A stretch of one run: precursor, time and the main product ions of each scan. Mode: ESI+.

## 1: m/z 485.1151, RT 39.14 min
| m/z | rel. int. |
|---|---|
| 63.027 | 3 |
| 151.038 | 3 |
| 165.097 | 3 |
| 208.027 | 3 |
| 209.033 | 6 |
| 223.071 | 3 |
| 224.058 | 3 |
| 225.056 | 3 |
| 226.039 | 3 |
| 226.067 | 5 |
| 226.953 | 3 |
| 227.047 | 3 |
| 283.051 | 7 |
| 285.037 | 3 |
| 301.073 | 3 |
| 303.066 | 4 |
| 372.888 | 4 |
| 442.303 | 3 |
| 482.220 | 5 |
| 482.270 | 4 |
| 483.247 | 3 |
| 485.115 | 100 |

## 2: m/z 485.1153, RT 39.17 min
| m/z | rel. int. |
|---|---|
| 135.008 | 3 |
| 197.082 | 4 |
| 208.039 | 3 |
| 224.059 | 4 |
| 225.061 | 6 |
| 226.042 | 3 |
| 229.056 | 3 |
| 281.047 | 5 |
| 282.055 | 3 |
| 283.045 | 3 |
| 284.043 | 3 |
| 287.008 | 3 |
| 301.061 | 5 |
| 349.293 | 4 |
| 352.255 | 3 |
| 357.083 | 4 |
| 411.087 | 3 |
| 441.302 | 5 |
| 482.267 | 4 |
| 483.268 | 3 |
| 483.373 | 3 |
| 485.115 | 100 |

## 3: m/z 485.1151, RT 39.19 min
| m/z | rel. int. |
|---|---|
| 135.002 | 4 |
| 167.015 | 4 |
| 188.971 | 4 |
| 223.061 | 7 |
| 225.056 | 4 |
| 226.061 | 6 |
| 226.952 | 9 |
| 227.023 | 4 |
| 257.107 | 4 |
| 267.992 | 5 |
| 279.902 | 6 |
| 281.038 | 4 |
| 282.046 | 5 |
| 300.064 | 4 |
| 301.055 | 7 |
| 363.236 | 5 |
| 431.356 | 5 |
| 471.088 | 4 |
| 482.239 | 6 |
| 483.221 | 4 |
| 483.258 | 5 |
| 485.118 | 100 |

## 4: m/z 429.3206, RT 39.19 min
| m/z | rel. int. |
|---|---|
| 90.979 | 2 |
| 133.080 | 1 |
| 143.016 | 1 |
| 158.964 | 16 |
| 159.964 | 1 |
| 200.953 | 1 |
| 223.038 | 1 |
| 226.950 | 6 |
| 237.841 | 2 |
| 260.169 | 1 |
| 261.116 | 1 |
| 291.123 | 1 |
| 293.851 | 1 |
| 294.941 | 1 |
| 309.254 | 1 |
| 311.293 | 1 |
| 345.253 | 1 |
| 419.660 | 1 |
| 427.257 | 1 |
| 427.309 | 1 |
| 427.352 | 1 |
| 429.320 | 100 |

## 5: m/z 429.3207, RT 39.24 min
| m/z | rel. int. |
|---|---|
| 90.978 | 4 |
| 133.092 | 1 |
| 147.048 | 1 |
| 150.037 | 1 |
| 158.963 | 21 |
| 160.966 | 1 |
| 176.959 | 1 |
| 185.115 | 1 |
| 226.951 | 6 |
| 227.955 | 2 |
| 273.048 | 1 |
| 289.157 | 1 |
| 309.279 | 1 |
| 311.291 | 1 |
| 312.309 | 2 |
| 325.324 | 1 |
| 340.364 | 1 |
| 401.795 | 2 |
| 405.240 | 2 |
| 427.254 | 2 |
| 427.285 | 2 |
| 429.320 | 100 |

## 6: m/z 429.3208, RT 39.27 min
| m/z | rel. int. |
|---|---|
| 90.975 | 4 |
| 133.051 | 2 |
| 137.006 | 2 |
| 158.965 | 37 |
| 159.971 | 2 |
| 162.074 | 2 |
| 167.055 | 2 |
| 189.017 | 3 |
| 192.887 | 2 |
| 215.024 | 2 |
| 217.121 | 2 |
| 226.950 | 6 |
| 251.132 | 2 |
| 309.286 | 2 |
| 311.210 | 2 |
| 312.291 | 2 |
| 313.189 | 2 |
| 315.121 | 2 |
| 349.989 | 2 |
| 391.104 | 2 |
| 414.370 | 2 |
| 429.318 | 100 |

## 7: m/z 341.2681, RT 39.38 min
| m/z | rel. int. |
|---|---|
| 88.080 | 9 |
| 100.070 | 8 |
| 102.133 | 6 |
| 130.110 | 7 |
| 135.005 | 23 |
| 162.031 | 8 |
| 181.024 | 5 |
| 203.068 | 9 |
| 227.164 | 6 |
| 257.260 | 9 |
| 278.739 | 10 |
| 282.274 | 8 |
| 300.160 | 6 |
| 341.268 | 100 |

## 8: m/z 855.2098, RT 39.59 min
| m/z | rel. int. |
|---|---|
| 115.113 | 7 |
| 158.963 | 7 |
| 184.072 | 22 |
| 226.955 | 19 |
| 282.037 | 7 |
| 297.081 | 13 |
| 311.015 | 13 |
| 342.020 | 7 |
| 355.067 | 17 |
| 356.069 | 11 |
| 357.070 | 8 |
| 362.933 | 11 |
| 371.101 | 17 |
| 372.102 | 8 |
| 373.105 | 11 |
| 391.767 | 7 |
| 429.092 | 10 |
| 430.905 | 7 |
| 514.899 | 8 |
| 540.892 | 7 |
| 853.218 | 10 |
| 855.211 | 100 |

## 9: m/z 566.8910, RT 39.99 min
| m/z | rel. int. |
|---|---|
| 90.984 | 4 |
| 158.965 | 78 |
| 159.968 | 5 |
| 188.965 | 3 |
| 201.247 | 3 |
| 226.952 | 100 |
| 227.209 | 3 |
| 227.959 | 6 |
| 229.853 | 3 |
| 294.939 | 12 |
| 295.088 | 3 |
| 305.242 | 3 |
| 348.258 | 3 |
| 349.198 | 3 |
| 362.927 | 6 |
| 379.011 | 3 |
| 429.260 | 3 |
| 451.287 | 3 |
| 463.228 | 3 |
| 494.297 | 3 |
| 502.879 | 3 |
| 565.305 | 3 |

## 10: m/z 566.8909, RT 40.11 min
| m/z | rel. int. |
|---|---|
| 90.977 | 13 |
| 158.964 | 42 |
| 160.974 | 3 |
| 194.968 | 4 |
| 196.967 | 3 |
| 225.099 | 3 |
| 226.951 | 100 |
| 227.953 | 6 |
| 228.961 | 5 |
| 233.087 | 4 |
| 233.124 | 4 |
| 240.921 | 4 |
| 259.120 | 5 |
| 294.944 | 11 |
| 296.976 | 4 |
| 345.219 | 4 |
| 362.929 | 4 |
| 366.279 | 3 |
| 383.134 | 4 |
| 429.269 | 4 |
| 497.385 | 4 |
| 537.336 | 4 |

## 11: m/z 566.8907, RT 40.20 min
| m/z | rel. int. |
|---|---|
| 90.975 | 3 |
| 158.963 | 53 |
| 159.966 | 6 |
| 160.962 | 5 |
| 200.952 | 2 |
| 226.848 | 3 |
| 226.951 | 100 |
| 227.952 | 7 |
| 228.962 | 3 |
| 233.111 | 11 |
| 293.138 | 3 |
| 294.938 | 6 |
| 310.294 | 3 |
| 362.917 | 3 |
| 366.907 | 3 |
| 371.260 | 3 |
| 427.306 | 3 |
| 429.260 | 4 |
| 430.264 | 3 |
| 451.263 | 2 |
| 533.303 | 3 |
| 565.286 | 3 |

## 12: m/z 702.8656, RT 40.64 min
| m/z | rel. int. |
|---|---|
| 90.978 | 4 |
| 158.964 | 25 |
| 159.971 | 4 |
| 161.009 | 2 |
| 207.087 | 2 |
| 226.952 | 100 |
| 227.958 | 3 |
| 228.952 | 2 |
| 265.964 | 2 |
| 294.936 | 20 |
| 295.946 | 4 |
| 362.178 | 2 |
| 362.927 | 17 |
| 363.931 | 5 |
| 430.923 | 8 |
| 431.926 | 2 |
| 497.387 | 2 |
| 498.887 | 3 |
| 498.911 | 3 |
| 510.413 | 2 |
| 659.298 | 2 |
| 698.839 | 2 |

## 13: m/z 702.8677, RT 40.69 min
| m/z | rel. int. |
|---|---|
| 90.977 | 4 |
| 158.965 | 13 |
| 195.100 | 2 |
| 226.952 | 100 |
| 227.954 | 4 |
| 294.938 | 20 |
| 313.296 | 2 |
| 362.929 | 20 |
| 363.936 | 5 |
| 364.937 | 3 |
| 430.917 | 3 |
| 434.922 | 2 |
| 498.897 | 3 |
| 659.293 | 3 |

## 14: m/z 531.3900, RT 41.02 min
| m/z | rel. int. |
|---|---|
| 90.973 | 2 |
| 140.151 | 3 |
| 158.962 | 4 |
| 186.093 | 2 |
| 194.052 | 2 |
| 209.047 | 3 |
| 210.113 | 2 |
| 225.110 | 2 |
| 226.950 | 8 |
| 281.053 | 2 |
| 293.135 | 2 |
| 296.239 | 2 |
| 344.967 | 2 |
| 360.178 | 2 |
| 360.291 | 2 |
| 393.210 | 2 |
| 394.221 | 2 |
| 449.140 | 2 |
| 497.293 | 2 |
| 513.370 | 2 |
| 528.394 | 2 |
| 531.387 | 100 |

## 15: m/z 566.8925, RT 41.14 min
| m/z | rel. int. |
|---|---|
| 90.972 | 4 |
| 145.105 | 3 |
| 158.919 | 4 |
| 158.964 | 90 |
| 159.967 | 5 |
| 181.018 | 3 |
| 195.096 | 3 |
| 198.955 | 3 |
| 209.054 | 6 |
| 226.952 | 100 |
| 227.955 | 4 |
| 228.951 | 9 |
| 229.014 | 4 |
| 229.964 | 3 |
| 248.014 | 4 |
| 264.270 | 3 |
| 294.939 | 15 |
| 296.302 | 3 |
| 321.154 | 3 |
| 362.932 | 3 |
| 498.385 | 3 |
| 538.229 | 4 |

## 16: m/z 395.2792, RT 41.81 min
| m/z | rel. int. |
|---|---|
| 142.942 | 5 |
| 151.141 | 6 |
| 156.135 | 4 |
| 158.964 | 7 |
| 161.030 | 7 |
| 211.130 | 9 |
| 212.120 | 5 |
| 236.163 | 9 |
| 269.179 | 7 |
| 286.174 | 6 |
| 300.146 | 5 |
| 324.185 | 7 |
| 329.212 | 7 |
| 329.241 | 7 |
| 352.159 | 4 |
| 365.953 | 5 |
| 379.322 | 15 |
| 392.369 | 5 |
| 392.865 | 6 |
| 393.214 | 100 |
| 393.342 | 8 |
| 395.280 | 19 |

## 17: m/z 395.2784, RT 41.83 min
| m/z | rel. int. |
|---|---|
| 90.979 | 6 |
| 123.942 | 9 |
| 129.901 | 5 |
| 158.967 | 8 |
| 189.047 | 7 |
| 207.136 | 7 |
| 211.129 | 19 |
| 213.053 | 10 |
| 221.073 | 7 |
| 230.111 | 7 |
| 267.156 | 7 |
| 379.301 | 7 |
| 379.378 | 6 |
| 392.699 | 8 |
| 393.212 | 100 |
| 395.281 | 22 |

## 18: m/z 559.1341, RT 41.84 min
| m/z | rel. int. |
|---|---|
| 139.042 | 4 |
| 158.959 | 4 |
| 198.969 | 3 |
| 207.102 | 3 |
| 216.965 | 4 |
| 226.958 | 5 |
| 259.143 | 3 |
| 277.139 | 4 |
| 278.190 | 4 |
| 287.205 | 5 |
| 288.160 | 3 |
| 303.159 | 3 |
| 353.310 | 4 |
| 356.090 | 4 |
| 371.234 | 4 |
| 373.054 | 3 |
| 373.088 | 4 |
| 375.024 | 4 |
| 423.274 | 3 |
| 446.359 | 3 |
| 557.390 | 3 |
| 559.132 | 100 |

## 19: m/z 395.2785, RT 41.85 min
| m/z | rel. int. |
|---|---|
| 149.029 | 11 |
| 158.965 | 7 |
| 191.034 | 8 |
| 211.132 | 14 |
| 226.949 | 5 |
| 227.060 | 7 |
| 257.058 | 6 |
| 321.142 | 5 |
| 324.323 | 8 |
| 327.235 | 5 |
| 329.232 | 5 |
| 379.310 | 6 |
| 390.744 | 5 |
| 390.992 | 5 |
| 392.327 | 8 |
| 393.210 | 100 |
| 393.336 | 8 |
| 395.274 | 33 |

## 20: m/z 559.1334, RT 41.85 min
| m/z | rel. int. |
|---|---|
| 128.956 | 2 |
| 142.941 | 3 |
| 158.967 | 4 |
| 216.935 | 3 |
| 223.076 | 3 |
| 223.804 | 2 |
| 225.049 | 2 |
| 226.036 | 2 |
| 226.953 | 4 |
| 268.004 | 2 |
| 272.271 | 2 |
| 281.057 | 2 |
| 288.003 | 2 |
| 340.176 | 2 |
| 358.058 | 2 |
| 425.338 | 3 |
| 487.975 | 2 |
| 526.314 | 2 |
| 543.100 | 2 |
| 553.816 | 2 |
| 557.129 | 2 |
| 559.132 | 100 |

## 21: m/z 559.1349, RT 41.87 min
| m/z | rel. int. |
|---|---|
| 129.137 | 2 |
| 134.999 | 1 |
| 158.968 | 2 |
| 193.086 | 2 |
| 216.915 | 1 |
| 225.043 | 2 |
| 226.059 | 2 |
| 226.952 | 2 |
| 259.062 | 1 |
| 285.138 | 1 |
| 286.995 | 1 |
| 288.159 | 2 |
| 304.264 | 2 |
| 353.260 | 2 |
| 357.064 | 3 |
| 368.211 | 2 |
| 437.216 | 1 |
| 462.823 | 2 |
| 487.492 | 2 |
| 512.126 | 2 |
| 557.250 | 1 |
| 559.132 | 100 |

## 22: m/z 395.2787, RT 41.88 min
| m/z | rel. int. |
|---|---|
| 149.032 | 6 |
| 211.115 | 5 |
| 225.113 | 5 |
| 233.135 | 6 |
| 258.153 | 5 |
| 266.116 | 7 |
| 284.151 | 7 |
| 300.193 | 6 |
| 321.346 | 6 |
| 329.192 | 7 |
| 329.227 | 7 |
| 361.251 | 5 |
| 379.313 | 11 |
| 393.212 | 100 |

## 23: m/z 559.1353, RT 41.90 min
| m/z | rel. int. |
|---|---|
| 101.066 | 1 |
| 216.929 | 1 |
| 223.066 | 1 |
| 223.092 | 1 |
| 226.956 | 1 |
| 233.115 | 1 |
| 270.977 | 1 |
| 280.151 | 1 |
| 283.046 | 2 |
| 284.017 | 1 |
| 353.262 | 1 |
| 355.062 | 1 |
| 357.076 | 1 |
| 358.331 | 1 |
| 490.309 | 1 |
| 493.371 | 1 |
| 497.884 | 1 |
| 543.024 | 1 |
| 556.423 | 1 |
| 557.415 | 1 |
| 557.454 | 1 |
| 559.134 | 100 |

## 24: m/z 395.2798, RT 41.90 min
| m/z | rel. int. |
|---|---|
| 120.980 | 7 |
| 150.972 | 6 |
| 153.129 | 5 |
| 158.964 | 6 |
| 208.134 | 6 |
| 211.134 | 6 |
| 212.141 | 7 |
| 226.938 | 4 |
| 229.140 | 4 |
| 254.117 | 9 |
| 331.258 | 4 |
| 359.228 | 6 |
| 378.669 | 4 |
| 393.151 | 6 |
| 393.211 | 100 |
| 395.281 | 19 |

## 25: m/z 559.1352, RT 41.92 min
| m/z | rel. int. |
|---|---|
| 216.919 | 1 |
| 218.930 | 1 |
| 223.060 | 1 |
| 225.036 | 1 |
| 226.951 | 1 |
| 270.970 | 1 |
| 281.057 | 1 |
| 283.057 | 1 |
| 287.012 | 1 |
| 353.277 | 1 |
| 354.278 | 1 |
| 357.072 | 1 |
| 357.112 | 1 |
| 361.047 | 1 |
| 371.157 | 1 |
| 466.653 | 1 |
| 488.218 | 1 |
| 489.317 | 1 |
| 542.907 | 1 |
| 545.311 | 1 |
| 557.494 | 1 |
| 559.134 | 100 |

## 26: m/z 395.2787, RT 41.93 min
| m/z | rel. int. |
|---|---|
| 120.989 | 6 |
| 130.061 | 6 |
| 136.120 | 7 |
| 198.994 | 7 |
| 211.126 | 6 |
| 287.184 | 5 |
| 287.211 | 5 |
| 294.168 | 5 |
| 311.118 | 5 |
| 325.209 | 9 |
| 355.260 | 7 |
| 379.307 | 8 |
| 389.998 | 4 |
| 392.730 | 4 |
| 393.210 | 100 |
| 393.266 | 4 |
| 393.298 | 6 |
| 395.284 | 20 |

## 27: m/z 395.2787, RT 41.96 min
| m/z | rel. int. |
|---|---|
| 107.965 | 5 |
| 123.943 | 5 |
| 132.093 | 5 |
| 211.127 | 6 |
| 222.091 | 6 |
| 263.083 | 7 |
| 393.149 | 6 |
| 393.208 | 100 |

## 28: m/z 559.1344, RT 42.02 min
| m/z | rel. int. |
|---|---|
| 161.024 | 7 |
| 227.954 | 6 |
| 267.057 | 6 |
| 286.994 | 6 |
| 305.205 | 6 |
| 313.269 | 6 |
| 324.237 | 6 |
| 329.203 | 9 |
| 353.262 | 20 |
| 354.278 | 6 |
| 355.267 | 6 |
| 358.077 | 5 |
| 389.259 | 8 |
| 406.902 | 5 |
| 421.211 | 8 |
| 425.117 | 7 |
| 493.294 | 6 |
| 528.283 | 5 |
| 556.268 | 6 |
| 556.362 | 6 |
| 557.451 | 8 |
| 559.130 | 100 |

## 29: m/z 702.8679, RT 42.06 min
| m/z | rel. int. |
|---|---|
| 90.976 | 4 |
| 158.965 | 20 |
| 171.047 | 3 |
| 226.952 | 100 |
| 227.958 | 5 |
| 228.955 | 4 |
| 230.051 | 2 |
| 294.940 | 18 |
| 295.225 | 2 |
| 295.935 | 2 |
| 297.089 | 2 |
| 349.212 | 2 |
| 362.930 | 28 |
| 363.932 | 3 |
| 406.944 | 2 |
| 421.340 | 2 |
| 430.921 | 5 |
| 500.004 | 2 |

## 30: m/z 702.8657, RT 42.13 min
| m/z | rel. int. |
|---|---|
| 158.965 | 17 |
| 226.953 | 100 |
| 227.959 | 3 |
| 228.957 | 5 |
| 294.940 | 15 |
| 362.929 | 14 |
| 363.936 | 2 |
| 430.914 | 7 |

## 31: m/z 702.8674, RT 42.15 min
| m/z | rel. int. |
|---|---|
| 90.976 | 5 |
| 91.039 | 2 |
| 158.963 | 28 |
| 159.965 | 2 |
| 224.934 | 3 |
| 226.951 | 100 |
| 227.955 | 4 |
| 228.953 | 3 |
| 294.940 | 19 |
| 295.935 | 2 |
| 297.003 | 3 |
| 362.928 | 18 |
| 363.923 | 3 |
| 364.981 | 2 |
| 430.918 | 9 |
| 431.102 | 2 |
| 431.911 | 4 |
| 498.958 | 2 |
| 537.340 | 2 |
| 638.453 | 2 |
| 700.632 | 2 |

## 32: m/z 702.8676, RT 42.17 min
| m/z | rel. int. |
|---|---|
| 90.973 | 4 |
| 99.091 | 3 |
| 120.962 | 2 |
| 158.963 | 16 |
| 226.950 | 100 |
| 227.954 | 7 |
| 256.959 | 2 |
| 294.938 | 17 |
| 295.943 | 3 |
| 353.181 | 2 |
| 362.925 | 11 |
| 363.924 | 4 |
| 430.915 | 7 |
| 637.537 | 2 |
| 699.504 | 2 |

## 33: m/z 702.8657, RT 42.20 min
| m/z | rel. int. |
|---|---|
| 100.981 | 3 |
| 158.963 | 21 |
| 160.956 | 2 |
| 165.096 | 3 |
| 225.762 | 2 |
| 226.952 | 100 |
| 227.049 | 2 |
| 227.955 | 4 |
| 228.960 | 2 |
| 229.041 | 3 |
| 244.956 | 3 |
| 294.940 | 16 |
| 362.926 | 27 |
| 363.931 | 3 |
| 409.258 | 3 |
| 423.165 | 2 |
| 430.915 | 6 |
| 451.149 | 2 |
| 501.450 | 3 |
| 571.461 | 2 |
| 659.250 | 2 |
| 682.567 | 2 |

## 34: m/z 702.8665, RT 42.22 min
| m/z | rel. int. |
|---|---|
| 88.943 | 2 |
| 158.964 | 22 |
| 160.006 | 2 |
| 209.019 | 2 |
| 226.951 | 100 |
| 227.956 | 5 |
| 294.939 | 16 |
| 296.946 | 2 |
| 362.926 | 13 |
| 430.920 | 7 |
| 431.930 | 2 |

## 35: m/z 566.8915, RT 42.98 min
| m/z | rel. int. |
|---|---|
| 90.979 | 11 |
| 138.983 | 3 |
| 158.965 | 82 |
| 159.963 | 6 |
| 211.136 | 3 |
| 225.030 | 3 |
| 226.952 | 100 |
| 227.950 | 4 |
| 228.960 | 4 |
| 244.965 | 3 |
| 293.142 | 3 |
| 294.943 | 6 |
| 297.007 | 3 |
| 362.913 | 5 |
| 377.262 | 21 |
| 378.280 | 7 |
| 381.120 | 4 |
| 381.260 | 19 |
| 382.262 | 4 |
| 383.263 | 3 |
| 385.123 | 4 |
| 497.374 | 3 |

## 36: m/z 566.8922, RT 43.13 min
| m/z | rel. int. |
|---|---|
| 158.964 | 90 |
| 212.132 | 3 |
| 226.950 | 100 |
| 227.952 | 5 |
| 228.949 | 4 |
| 228.999 | 3 |
| 243.937 | 3 |
| 251.136 | 3 |
| 270.966 | 3 |
| 294.937 | 9 |
| 295.950 | 2 |
| 303.181 | 3 |
| 349.237 | 3 |
| 366.882 | 2 |
| 377.265 | 50 |
| 378.273 | 14 |
| 381.257 | 23 |
| 382.263 | 5 |
| 439.147 | 3 |
| 547.336 | 2 |
| 564.456 | 3 |
| 565.273 | 4 |

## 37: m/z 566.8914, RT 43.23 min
| m/z | rel. int. |
|---|---|
| 90.976 | 3 |
| 109.986 | 3 |
| 158.964 | 63 |
| 193.059 | 3 |
| 211.134 | 7 |
| 213.146 | 3 |
| 226.952 | 100 |
| 227.957 | 7 |
| 228.956 | 4 |
| 267.266 | 3 |
| 289.014 | 3 |
| 294.939 | 10 |
| 297.004 | 3 |
| 298.920 | 3 |
| 349.234 | 3 |
| 377.268 | 25 |
| 378.275 | 9 |
| 379.264 | 4 |
| 381.261 | 17 |
| 382.265 | 7 |
| 395.293 | 3 |
| 565.323 | 3 |

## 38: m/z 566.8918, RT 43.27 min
| m/z | rel. int. |
|---|---|
| 90.975 | 8 |
| 135.114 | 4 |
| 158.964 | 100 |
| 159.960 | 5 |
| 160.966 | 4 |
| 168.183 | 4 |
| 197.781 | 4 |
| 211.131 | 7 |
| 226.737 | 4 |
| 226.951 | 90 |
| 228.959 | 3 |
| 279.046 | 4 |
| 294.940 | 12 |
| 348.275 | 4 |
| 349.226 | 4 |
| 350.234 | 6 |
| 362.922 | 10 |
| 377.265 | 33 |
| 378.268 | 8 |
| 381.261 | 20 |
| 383.265 | 6 |
| 564.394 | 3 |

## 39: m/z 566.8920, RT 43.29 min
| m/z | rel. int. |
|---|---|
| 90.977 | 11 |
| 151.073 | 3 |
| 158.964 | 57 |
| 159.966 | 3 |
| 165.087 | 3 |
| 211.133 | 3 |
| 226.952 | 100 |
| 227.951 | 12 |
| 228.960 | 3 |
| 229.002 | 3 |
| 294.944 | 8 |
| 298.910 | 3 |
| 309.181 | 3 |
| 363.919 | 3 |
| 377.266 | 21 |
| 378.263 | 8 |
| 381.260 | 24 |
| 382.262 | 7 |
| 383.280 | 4 |
| 434.261 | 3 |
| 436.894 | 3 |
| 538.218 | 3 |

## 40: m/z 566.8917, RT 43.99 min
| m/z | rel. int. |
|---|---|
| 90.978 | 6 |
| 158.891 | 3 |
| 158.964 | 65 |
| 159.062 | 3 |
| 159.966 | 11 |
| 160.965 | 4 |
| 176.976 | 5 |
| 193.060 | 4 |
| 209.056 | 3 |
| 222.818 | 4 |
| 226.951 | 100 |
| 227.954 | 6 |
| 228.938 | 4 |
| 294.942 | 11 |
| 359.133 | 4 |
| 362.933 | 6 |
| 363.182 | 4 |
| 416.255 | 3 |
| 435.389 | 3 |
| 497.458 | 3 |
| 522.203 | 3 |
| 565.372 | 3 |

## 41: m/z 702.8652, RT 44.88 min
| m/z | rel. int. |
|---|---|
| 158.965 | 30 |
| 226.954 | 100 |
| 227.956 | 8 |
| 228.954 | 4 |
| 273.148 | 3 |
| 294.941 | 21 |
| 297.003 | 3 |
| 355.080 | 2 |
| 358.048 | 2 |
| 362.929 | 21 |
| 363.925 | 3 |
| 389.021 | 2 |
| 400.201 | 2 |
| 430.918 | 5 |
| 447.308 | 2 |
| 491.366 | 2 |
| 498.920 | 2 |
| 499.368 | 2 |
| 635.417 | 2 |
| 639.300 | 2 |
| 660.315 | 2 |

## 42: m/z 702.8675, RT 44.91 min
| m/z | rel. int. |
|---|---|
| 90.980 | 2 |
| 134.997 | 2 |
| 158.964 | 11 |
| 159.966 | 2 |
| 206.169 | 2 |
| 226.951 | 100 |
| 227.960 | 4 |
| 241.258 | 2 |
| 256.960 | 2 |
| 283.043 | 2 |
| 294.937 | 16 |
| 296.956 | 2 |
| 296.991 | 2 |
| 362.927 | 13 |
| 363.937 | 4 |
| 416.283 | 2 |
| 430.914 | 7 |
| 432.984 | 3 |
| 569.063 | 2 |

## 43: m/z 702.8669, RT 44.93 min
| m/z | rel. int. |
|---|---|
| 90.975 | 3 |
| 158.964 | 21 |
| 226.881 | 2 |
| 226.951 | 100 |
| 227.954 | 4 |
| 228.960 | 3 |
| 236.122 | 2 |
| 294.853 | 2 |
| 294.939 | 20 |
| 299.194 | 2 |
| 362.927 | 16 |
| 419.267 | 2 |
| 430.911 | 3 |
| 699.494 | 2 |

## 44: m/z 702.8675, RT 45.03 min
| m/z | rel. int. |
|---|---|
| 53.016 | 2 |
| 90.975 | 2 |
| 131.047 | 2 |
| 158.965 | 29 |
| 159.967 | 2 |
| 162.062 | 2 |
| 226.952 | 100 |
| 227.954 | 6 |
| 232.906 | 3 |
| 268.988 | 3 |
| 294.942 | 20 |
| 295.943 | 2 |
| 298.028 | 2 |
| 299.066 | 2 |
| 362.930 | 22 |
| 363.933 | 3 |
| 364.936 | 2 |
| 430.918 | 8 |
| 487.443 | 2 |
| 498.909 | 2 |
| 613.452 | 2 |
| 699.531 | 3 |

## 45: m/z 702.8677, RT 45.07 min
| m/z | rel. int. |
|---|---|
| 90.978 | 4 |
| 158.962 | 18 |
| 211.027 | 3 |
| 226.951 | 100 |
| 227.951 | 10 |
| 249.167 | 2 |
| 294.939 | 27 |
| 295.947 | 4 |
| 314.213 | 2 |
| 357.275 | 2 |
| 362.926 | 19 |
| 363.938 | 2 |
| 430.910 | 9 |
| 634.461 | 2 |
| 638.864 | 2 |
| 700.514 | 3 |

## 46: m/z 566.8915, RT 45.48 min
| m/z | rel. int. |
|---|---|
| 90.983 | 6 |
| 118.930 | 3 |
| 129.991 | 3 |
| 158.911 | 2 |
| 158.964 | 53 |
| 159.968 | 3 |
| 160.966 | 3 |
| 176.972 | 2 |
| 226.953 | 100 |
| 227.954 | 9 |
| 293.200 | 2 |
| 294.938 | 13 |
| 296.939 | 3 |
| 312.327 | 3 |
| 362.929 | 4 |
| 363.945 | 3 |
| 497.378 | 2 |
| 533.860 | 3 |
| 543.877 | 3 |
| 564.351 | 2 |
| 564.581 | 3 |
| 564.610 | 3 |

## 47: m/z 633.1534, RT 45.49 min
| m/z | rel. int. |
|---|---|
| 90.977 | 2 |
| 116.994 | 1 |
| 158.964 | 19 |
| 159.965 | 1 |
| 174.940 | 1 |
| 200.955 | 1 |
| 226.951 | 58 |
| 227.952 | 7 |
| 294.940 | 9 |
| 296.989 | 1 |
| 302.064 | 1 |
| 323.117 | 1 |
| 362.931 | 6 |
| 430.912 | 1 |
| 495.223 | 1 |
| 498.901 | 2 |
| 562.163 | 1 |
| 562.729 | 1 |
| 620.667 | 1 |
| 629.601 | 1 |
| 633.149 | 100 |

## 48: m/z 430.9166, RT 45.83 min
| m/z | rel. int. |
|---|---|
| 90.977 | 28 |
| 150.963 | 5 |
| 158.963 | 100 |
| 161.020 | 5 |
| 177.982 | 8 |
| 202.111 | 6 |
| 226.950 | 31 |
| 227.955 | 12 |
| 294.949 | 8 |
| 301.143 | 6 |
| 311.298 | 7 |
| 312.292 | 5 |
| 313.312 | 6 |
| 345.205 | 5 |
| 348.276 | 5 |
| 358.312 | 6 |
| 377.293 | 6 |
| 427.316 | 7 |
| 428.188 | 6 |
| 429.152 | 7 |
| 429.288 | 6 |
| 429.329 | 9 |

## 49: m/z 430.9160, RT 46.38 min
| m/z | rel. int. |
|---|---|
| 90.979 | 14 |
| 136.054 | 7 |
| 142.943 | 6 |
| 158.964 | 100 |
| 159.964 | 9 |
| 176.977 | 12 |
| 179.113 | 8 |
| 226.951 | 49 |
| 237.081 | 6 |
| 241.080 | 6 |
| 251.089 | 8 |
| 263.172 | 7 |
| 297.060 | 5 |
| 297.087 | 5 |
| 310.289 | 5 |
| 311.302 | 8 |
| 356.245 | 7 |
| 361.185 | 5 |
| 382.922 | 6 |
| 428.284 | 6 |
| 428.322 | 5 |
| 429.329 | 17 |

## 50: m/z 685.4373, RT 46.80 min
| m/z | rel. int. |
|---|---|
| 90.977 | 7 |
| 121.101 | 6 |
| 129.989 | 5 |
| 142.866 | 5 |
| 158.967 | 7 |
| 211.980 | 5 |
| 226.950 | 13 |
| 294.931 | 7 |
| 329.244 | 7 |
| 363.209 | 5 |
| 373.300 | 6 |
| 391.324 | 5 |
| 403.304 | 7 |
| 427.126 | 6 |
| 525.176 | 5 |
| 551.387 | 5 |
| 583.361 | 5 |
| 618.506 | 6 |
| 631.502 | 5 |
| 655.518 | 6 |
| 683.540 | 9 |
| 685.439 | 100 |

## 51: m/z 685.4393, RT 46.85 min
| m/z | rel. int. |
|---|---|
| 121.011 | 6 |
| 129.991 | 6 |
| 171.103 | 6 |
| 226.958 | 11 |
| 233.157 | 5 |
| 247.158 | 5 |
| 310.907 | 5 |
| 313.184 | 5 |
| 320.786 | 4 |
| 325.122 | 6 |
| 355.076 | 4 |
| 362.933 | 5 |
| 379.919 | 6 |
| 459.337 | 5 |
| 479.295 | 5 |
| 488.252 | 5 |
| 511.271 | 6 |
| 607.387 | 7 |
| 683.263 | 5 |
| 683.560 | 7 |
| 683.637 | 5 |
| 685.439 | 100 |

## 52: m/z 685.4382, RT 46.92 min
| m/z | rel. int. |
|---|---|
| 135.004 | 8 |
| 187.099 | 9 |
| 191.071 | 7 |
| 226.949 | 17 |
| 276.927 | 6 |
| 293.145 | 7 |
| 346.247 | 6 |
| 371.107 | 6 |
| 378.890 | 6 |
| 415.265 | 8 |
| 427.212 | 8 |
| 537.913 | 6 |
| 584.413 | 6 |
| 607.021 | 6 |
| 620.609 | 6 |
| 643.622 | 7 |
| 681.570 | 6 |
| 682.559 | 13 |
| 683.431 | 6 |
| 683.559 | 6 |
| 683.618 | 9 |
| 685.435 | 100 |

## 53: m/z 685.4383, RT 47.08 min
| m/z | rel. int. |
|---|---|
| 177.088 | 7 |
| 209.974 | 5 |
| 221.146 | 5 |
| 226.946 | 7 |
| 227.946 | 5 |
| 247.174 | 7 |
| 276.983 | 5 |
| 324.936 | 5 |
| 340.033 | 5 |
| 354.900 | 7 |
| 362.912 | 6 |
| 398.248 | 5 |
| 481.288 | 6 |
| 503.259 | 5 |
| 534.250 | 5 |
| 582.475 | 6 |
| 608.387 | 6 |
| 652.544 | 5 |
| 669.335 | 5 |
| 682.584 | 6 |
| 683.554 | 6 |
| 685.434 | 100 |

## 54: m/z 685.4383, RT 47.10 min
| m/z | rel. int. |
|---|---|
| 138.992 | 4 |
| 158.966 | 4 |
| 228.027 | 3 |
| 242.930 | 3 |
| 325.195 | 4 |
| 335.117 | 3 |
| 337.240 | 4 |
| 369.075 | 4 |
| 375.150 | 3 |
| 481.280 | 3 |
| 502.430 | 4 |
| 549.374 | 4 |
| 584.403 | 4 |
| 618.507 | 3 |
| 632.270 | 3 |
| 647.478 | 3 |
| 656.816 | 3 |
| 682.548 | 5 |
| 682.585 | 4 |
| 683.470 | 3 |
| 683.548 | 3 |
| 685.437 | 100 |

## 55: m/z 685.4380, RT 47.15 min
| m/z | rel. int. |
|---|---|
| 222.082 | 5 |
| 226.951 | 5 |
| 277.142 | 4 |
| 280.998 | 4 |
| 294.926 | 4 |
| 331.946 | 5 |
| 356.063 | 4 |
| 362.925 | 4 |
| 420.908 | 6 |
| 422.256 | 4 |
| 430.930 | 4 |
| 615.131 | 4 |
| 615.427 | 4 |
| 617.487 | 4 |
| 619.451 | 4 |
| 639.380 | 4 |
| 640.311 | 4 |
| 643.612 | 4 |
| 681.571 | 5 |
| 683.476 | 4 |
| 683.634 | 5 |
| 685.436 | 100 |

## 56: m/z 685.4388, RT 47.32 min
| m/z | rel. int. |
|---|---|
| 137.013 | 4 |
| 210.021 | 4 |
| 216.977 | 7 |
| 226.949 | 8 |
| 265.959 | 4 |
| 336.920 | 5 |
| 343.101 | 5 |
| 346.114 | 4 |
| 391.305 | 9 |
| 392.313 | 5 |
| 416.958 | 6 |
| 417.311 | 4 |
| 434.883 | 5 |
| 496.398 | 5 |
| 498.884 | 5 |
| 617.532 | 5 |
| 623.274 | 5 |
| 681.145 | 4 |
| 682.569 | 4 |
| 683.369 | 5 |
| 683.533 | 6 |
| 685.436 | 100 |

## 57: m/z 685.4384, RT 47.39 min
| m/z | rel. int. |
|---|---|
| 90.977 | 4 |
| 129.982 | 10 |
| 158.971 | 4 |
| 223.091 | 5 |
| 251.125 | 5 |
| 265.977 | 4 |
| 270.250 | 4 |
| 301.211 | 4 |
| 303.217 | 5 |
| 307.183 | 4 |
| 337.693 | 5 |
| 346.025 | 5 |
| 371.165 | 5 |
| 373.318 | 6 |
| 382.943 | 4 |
| 409.282 | 4 |
| 498.922 | 4 |
| 617.508 | 5 |
| 619.509 | 6 |
| 643.611 | 4 |
| 681.562 | 6 |
| 685.436 | 100 |

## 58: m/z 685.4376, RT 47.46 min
| m/z | rel. int. |
|---|---|
| 121.018 | 4 |
| 158.964 | 4 |
| 180.963 | 4 |
| 184.175 | 4 |
| 226.951 | 3 |
| 237.075 | 4 |
| 261.165 | 4 |
| 281.934 | 3 |
| 307.209 | 4 |
| 329.249 | 3 |
| 362.938 | 3 |
| 375.272 | 4 |
| 415.310 | 4 |
| 465.248 | 3 |
| 466.970 | 4 |
| 469.937 | 4 |
| 481.248 | 3 |
| 481.972 | 3 |
| 487.430 | 3 |
| 682.552 | 4 |
| 683.561 | 6 |
| 685.444 | 100 |

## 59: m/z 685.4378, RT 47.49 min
| m/z | rel. int. |
|---|---|
| 135.002 | 4 |
| 158.963 | 5 |
| 226.951 | 5 |
| 260.120 | 3 |
| 268.954 | 3 |
| 294.957 | 5 |
| 341.003 | 4 |
| 344.990 | 4 |
| 362.919 | 4 |
| 381.897 | 4 |
| 430.913 | 4 |
| 481.254 | 4 |
| 549.501 | 4 |
| 550.406 | 5 |
| 559.319 | 4 |
| 600.992 | 4 |
| 618.503 | 4 |
| 619.302 | 5 |
| 671.284 | 4 |
| 681.559 | 5 |
| 682.575 | 9 |
| 685.441 | 100 |

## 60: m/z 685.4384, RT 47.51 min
| m/z | rel. int. |
|---|---|
| 121.017 | 5 |
| 158.970 | 4 |
| 177.006 | 6 |
| 198.046 | 4 |
| 209.787 | 6 |
| 226.949 | 12 |
| 242.941 | 5 |
| 261.176 | 4 |
| 294.939 | 4 |
| 362.934 | 5 |
| 392.307 | 4 |
| 398.299 | 5 |
| 405.310 | 5 |
| 432.908 | 5 |
| 525.858 | 4 |
| 614.383 | 4 |
| 643.542 | 4 |
| 681.547 | 5 |
| 682.544 | 7 |
| 682.617 | 4 |
| 683.251 | 4 |
| 685.433 | 100 |

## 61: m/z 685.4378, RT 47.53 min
| m/z | rel. int. |
|---|---|
| 226.954 | 5 |
| 243.946 | 5 |
| 256.950 | 5 |
| 265.963 | 6 |
| 274.927 | 5 |
| 277.119 | 5 |
| 295.148 | 4 |
| 343.214 | 5 |
| 366.911 | 7 |
| 373.283 | 5 |
| 374.303 | 5 |
| 439.800 | 6 |
| 547.664 | 5 |
| 566.853 | 5 |
| 616.161 | 5 |
| 643.603 | 6 |
| 644.586 | 4 |
| 666.380 | 5 |
| 670.232 | 5 |
| 676.142 | 5 |
| 681.555 | 6 |
| 685.433 | 100 |

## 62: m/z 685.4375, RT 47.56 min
| m/z | rel. int. |
|---|---|
| 129.986 | 4 |
| 226.958 | 8 |
| 276.904 | 4 |
| 294.946 | 4 |
| 314.221 | 4 |
| 343.042 | 4 |
| 343.134 | 5 |
| 346.914 | 4 |
| 355.129 | 4 |
| 372.305 | 3 |
| 391.313 | 4 |
| 413.189 | 3 |
| 415.322 | 4 |
| 467.201 | 5 |
| 518.148 | 4 |
| 617.529 | 4 |
| 682.592 | 4 |
| 683.553 | 4 |
| 683.605 | 4 |
| 683.683 | 6 |
| 683.802 | 4 |
| 685.445 | 100 |

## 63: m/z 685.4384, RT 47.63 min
| m/z | rel. int. |
|---|---|
| 121.016 | 6 |
| 130.992 | 4 |
| 171.021 | 5 |
| 219.231 | 6 |
| 226.955 | 8 |
| 261.220 | 4 |
| 301.230 | 6 |
| 345.002 | 4 |
| 362.953 | 5 |
| 391.302 | 5 |
| 478.401 | 5 |
| 505.318 | 4 |
| 514.437 | 4 |
| 572.506 | 4 |
| 617.410 | 6 |
| 617.508 | 5 |
| 618.542 | 6 |
| 626.584 | 5 |
| 681.573 | 6 |
| 682.579 | 8 |
| 683.542 | 6 |
| 685.444 | 100 |

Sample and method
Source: Pseudomonas aeruginosa
Mass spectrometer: maXis
Preparation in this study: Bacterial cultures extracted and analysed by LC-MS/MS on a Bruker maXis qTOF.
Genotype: phzF2 transposon insertion mutant
Strain: PAO1 phzF2 transposon mutant
Title: Paeruginosa PAO1 - PhzF2 metabolomics
Repository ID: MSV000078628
